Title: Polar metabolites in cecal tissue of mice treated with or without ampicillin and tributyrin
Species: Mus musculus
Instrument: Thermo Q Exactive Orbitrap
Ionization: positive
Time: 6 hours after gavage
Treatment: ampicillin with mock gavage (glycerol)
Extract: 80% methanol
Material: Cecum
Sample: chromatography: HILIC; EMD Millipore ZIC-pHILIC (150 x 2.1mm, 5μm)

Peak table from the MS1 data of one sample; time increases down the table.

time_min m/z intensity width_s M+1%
25.95 143.040 8.6e4 259 -
26.14 132.077 1.6e5 8 -
26.14 148.060 5.3e4 8 -
26.18 81.017 1.1e5 529 -
26.28 75.100 5.2e4 517 -
26.38 72.983 8.6e4 20 -
26.41 256.166 6.0e4 493 -
26.44 140.082 2.9e5 405 -
26.44 89.115 7.2e4 472 -
26.44 152.036 7.1e4 348 -
26.44 116.143 5.9e4 519 -
26.44 58.065 5.5e4 22 -
26.44 215.164 4.7e4 427 -
26.48 103.131 6.3e4 478 -
26.51 140.971 5.4e4 433 -
26.54 126.055 7.8e4 185 -
26.58 101.115 1.4e5 721 -
26.71 72.983 8.4e4 24 -
26.71 247.101 8.1e4 223 -
26.74 168.077 9.1e4 648 -
26.74 145.051 7.2e4 278 18
26.74 197.017 5.7e4 175 -
26.81 110.060 8.5e4 469 -
26.81 58.065 5.4e4 48 -
26.87 83.085 9.9e4 730 -
26.87 72.983 7.2e4 8 -
26.91 163.133 4.4e5 474 10
26.91 296.258 9.0e4 12 -
26.91 332.162 6.5e4 16 -
26.91 220.133 4.9e4 24 -
26.91 293.222 4.7e4 16 -
26.94 222.149 9.4e4 16 -
26.94 290.269 6.4e4 20 -
26.94 298.274 5.1e4 14 -
26.94 295.238 4.8e4 16 -
26.97 278.211 2.4e5 14 19
26.97 226.180 8.8e4 68 -
26.97 107.070 6.9e4 175 -
26.97 180.159 4.7e4 203 -
27.01 228.196 2.6e5 22 -
27.01 282.279 2.1e5 16 19
27.01 280.263 2.0e5 14 21
27.01 155.107 1.3e5 276 -
27.01 109.101 8.7e4 364 -
27.01 208.170 8.0e4 16 -
27.01 256.263 7.6e4 18 -
27.01 200.164 6.9e4 30 -
27.01 214.180 5.7e4 26 -
27.01 95.085 4.7e4 496 -
27.01 209.165 4.5e4 18 -
27.01 212.165 4.5e4 32 -
27.01 310.310 4.4e4 16 -
27.04 338.342 6.2e5 16 25
27.04 235.181 9.3e4 14 -
27.04 242.248 8.7e4 14 -
27.04 186.185 6.4e4 26 -
27.04 237.196 5.0e4 26 -
27.04 250.180 4.9e4 16 -
27.04 263.212 4.8e4 14 -
27.04 168.138 4.8e4 22 -
27.04 186.149 4.8e4 532 -
27.04 220.170 4.6e4 14 -
27.07 202.180 3.2e5 762 13
27.07 229.170 6.3e4 16 -
27.07 181.134 4.7e4 22 -
27.11 663.454 3.0e5 18 44
27.11 680.480 1.8e5 18 45
27.11 701.410 5.4e4 18 42
27.11 708.512 4.6e4 18 47
27.14 190.134 5.3e4 18 -
27.17 193.134 7.1e4 34 -
27.17 168.946 4.6e4 80 -
27.21 274.274 1.0e5 24 17
27.21 246.243 6.5e4 28 -
27.28 537.536 2.7e5 30 36
27.44 144.927 3.0e5 171 -
27.51 228.232 5.0e4 72 -
27.51 565.567 2.7e5 44 41
27.71 72.983 5.3e4 48 -
27.98 593.598 5.9e4 70 -
28.43 72.983 5.2e4 20 -
28.76 72.983 5.2e4 16 -
29.06 72.983 5.5e4 28 -
29.55 72.983 5.3e4 32 -
